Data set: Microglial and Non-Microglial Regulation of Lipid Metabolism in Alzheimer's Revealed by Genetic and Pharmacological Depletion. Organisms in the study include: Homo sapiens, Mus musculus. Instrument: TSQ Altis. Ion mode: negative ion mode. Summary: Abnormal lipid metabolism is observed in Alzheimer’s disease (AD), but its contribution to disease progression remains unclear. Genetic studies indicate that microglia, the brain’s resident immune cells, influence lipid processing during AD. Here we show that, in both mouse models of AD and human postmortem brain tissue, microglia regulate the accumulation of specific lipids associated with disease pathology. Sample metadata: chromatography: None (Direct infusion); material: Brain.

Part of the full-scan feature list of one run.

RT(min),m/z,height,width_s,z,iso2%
0.67,668.0,4.6e4,26,-,-
0.67,611.7,4.6e4,5,-,-
0.67,929.7,4.0e4,8,-,-
0.67,978.1,3.6e4,19,-,-
0.67,951.1,3.5e4,10,-,-
0.67,959.2,3.4e4,18,-,-
0.67,912.7,3.3e4,12,-,-
0.68,623.2,7.0e4,7,-,-
0.68,660.6,6.7e4,14,-,-
0.68,664.9,6.5e4,18,-,-
0.68,632.3,6.3e4,18,-,-
0.68,967.1,5.3e4,22,1,-
0.68,873.7,5.2e4,5,-,-
0.68,761.0,5.1e4,6,-,-
0.68,620.3,4.9e4,23,-,-
0.68,638.4,4.7e4,16,-,-
0.68,640.1,4.3e4,18,-,-
0.68,996.4,4.1e4,17,-,-
0.68,944.5,3.9e4,13,-,-
0.69,656.5,7.5e4,11,-,-
0.69,786.9,6.9e4,10,-,-
0.69,669.3,6.2e4,6,-,-
0.69,800.7,6.0e4,6,-,-
0.69,633.8,5.3e4,15,-,-
0.69,804.1,5.0e4,10,-,-
0.69,853.7,4.5e4,12,-,-
0.69,983.4,4.1e4,6,-,-
0.69,896.8,3.9e4,6,-,-
0.69,929.3,3.8e4,14,-,-
0.69,957.4,3.8e4,22,-,-
0.69,988.3,3.7e4,15,-,-
0.69,979.8,2.7e4,10,-,-
0.71,813.4,7.9e4,14,-,-
0.71,718.1,7.3e4,11,-,-
0.71,625.0,6.1e4,7,-,-
0.71,636.0,5.7e4,15,-,-
0.71,639.2,5.7e4,15,-,-
0.71,648.4,5.0e4,10,-,-
0.71,925.4,5.0e4,30,-,-
0.71,815.1,4.8e4,9,-,-
0.71,905.6,4.2e4,11,-,-
0.71,622.5,3.5e4,7,-,-
0.71,903.0,3.3e4,6,-,-
0.71,933.3,3.2e4,12,-,-
0.72,741.9,1.1e5,8,1,-
0.72,632.8,6.8e4,15,-,-
0.72,661.0,6.7e4,4,-,-
0.72,608.2,6.0e4,12,-,-
0.72,858.7,5.9e4,6,-,-
0.72,824.9,5.8e4,8,-,-
0.72,653.5,5.2e4,16,-,-
0.72,984.4,5.2e4,5,1,-
0.72,690.2,5.1e4,21,-,-
0.72,907.1,4.8e4,17,-,-
0.72,954.5,3.6e4,15,-,-
0.72,982.0,3.2e4,7,-,-
0.73,658.4,9.3e4,30,-,-
0.73,783.8,7.5e4,10,-,-
0.73,810.0,7.1e4,6,-,-
0.73,755.2,6.6e4,7,-,-
0.73,609.4,5.4e4,10,-,-
0.73,615.8,5.1e4,14,-,-
0.73,999.4,4.9e4,6,-,-
0.73,936.1,4.6e4,10,-,-
0.73,931.4,3.8e4,7,-,-
0.73,697.8,3.8e4,10,-,-
0.73,995.3,2.7e4,12,-,-
0.75,784.2,9.2e4,13,-,-
0.75,787.9,7.9e4,6,-,-
0.75,826.5,6.7e4,19,-,-
0.75,872.6,6.4e4,24,1,-
0.75,831.5,5.7e4,9,-,-
0.75,805.0,5.1e4,14,-,-
0.75,666.6,5.1e4,8,-,-
0.75,631.4,4.5e4,6,-,-
0.75,877.8,4.3e4,3,-,-
0.75,992.3,3.8e4,31,-,-
0.75,939.7,3.7e4,9,-,-
0.75,937.8,3.6e4,6,-,-
0.75,998.6,3.3e4,6,-,-
0.76,738.2,9.8e4,7,-,-
0.76,657.5,6.7e4,27,-,-
0.76,864.9,6.7e4,5,-,-
0.76,735.1,6.5e4,25,-,-
0.76,743.7,6.1e4,14,-,-
0.76,621.2,5.1e4,10,-,-
0.76,683.0,5.0e4,7,-,-
0.76,610.6,4.8e4,10,-,-
0.76,829.6,4.2e4,18,-,-
0.76,978.4,4.1e4,15,-,-
0.78,801.3,5.1e4,7,-,-
0.78,803.3,5.1e4,15,-,-
0.78,654.2,5.0e4,14,-,-
0.78,625.5,3.9e4,12,-,-
0.78,995.9,3.1e4,4,-,-
0.78,930.1,2.7e4,6,-,-
0.79,826.1,7.0e4,11,-,-
0.79,954.1,5.2e4,8,-,-
0.79,649.3,5.1e4,9,-,-
0.79,653.2,4.6e4,6,-,-
0.79,899.1,4.5e4,18,-,-
0.79,827.9,4.5e4,6,-,-
0.79,961.4,3.8e4,11,-,-
0.79,893.1,3.7e4,6,-,-
0.79,669.8,3.3e4,14,-,-
0.80,675.4,6.7e4,3,-,-
0.80,637.3,5.5e4,14,-,-
0.80,639.5,5.4e4,7,-,-
0.80,987.5,4.8e4,4,1,-
0.80,997.7,3.3e4,7,-,-
0.80,960.6,3.0e4,5,-,-
0.82,832.0,7.5e4,10,-,-
0.82,614.3,5.5e4,10,-,-
0.82,692.2,5.5e4,14,-,-
0.82,663.4,5.3e4,30,-,-
0.82,967.6,5.3e4,10,-,-
0.82,921.1,4.2e4,15,-,-
0.82,898.0,3.8e4,13,-,-
0.83,752.3,9.3e4,6,-,-
0.83,719.2,7.1e4,18,-,-
0.83,876.2,5.6e4,6,-,-
0.83,900.2,5.3e4,8,1,-
0.83,939.0,4.4e4,5,-,-
0.83,994.3,4.2e4,7,-,-
0.83,996.7,3.0e4,5,-,-
0.83,991.2,2.6e4,10,-,-
0.84,696.7,5.8e4,13,1,-
0.84,713.8,5.2e4,14,-,-
0.84,733.2,4.8e4,5,-,-
0.84,695.7,4.8e4,11,-,-
0.84,928.7,4.8e4,8,1,-
0.84,889.8,4.0e4,6,-,-
0.86,793.8,9.6e4,8,-,-
0.86,786.5,8.8e4,6,-,-
0.86,872.2,5.3e4,6,-,-
0.86,980.9,2.4e4,16,-,-
0.87,855.6,5.5e4,19,-,-
0.87,638.8,5.1e4,26,-,-
0.87,905.1,4.0e4,8,-,-
0.87,680.1,4.0e4,6,-,-
0.88,860.2,7.4e4,7,-,-
0.88,619.9,4.9e4,19,-,-
0.88,670.7,4.8e4,5,-,-
0.88,909.5,4.8e4,4,-,-
0.88,815.7,4.8e4,10,-,-
0.88,922.7,4.1e4,8,-,-
0.90,660.2,6.6e4,6,-,-
0.90,602.9,5.8e4,10,-,-
0.90,661.5,5.1e4,8,-,-
0.90,902.8,3.7e4,10,-,-
0.90,967.2,2.8e4,4,-,-
0.91,737.4,5.7e4,8,-,-
0.91,986.8,5.2e4,7,-,-
0.91,918.6,4.9e4,5,-,-
0.91,758.0,4.8e4,9,-,-
0.91,622.2,3.7e4,7,-,-
0.91,961.1,3.5e4,4,-,-
0.91,944.0,2.5e4,11,-,-
0.92,904.4,5.4e4,10,-,-
0.92,642.7,4.9e4,12,-,-
0.92,870.9,4.4e4,5,-,-
0.92,928.3,4.2e4,6,-,-
0.92,826.9,3.9e4,6,-,-
0.94,696.1,3.3e4,6,-,-
0.95,972.7,4.1e4,5,-,-
0.95,912.6,3.8e4,10,-,-
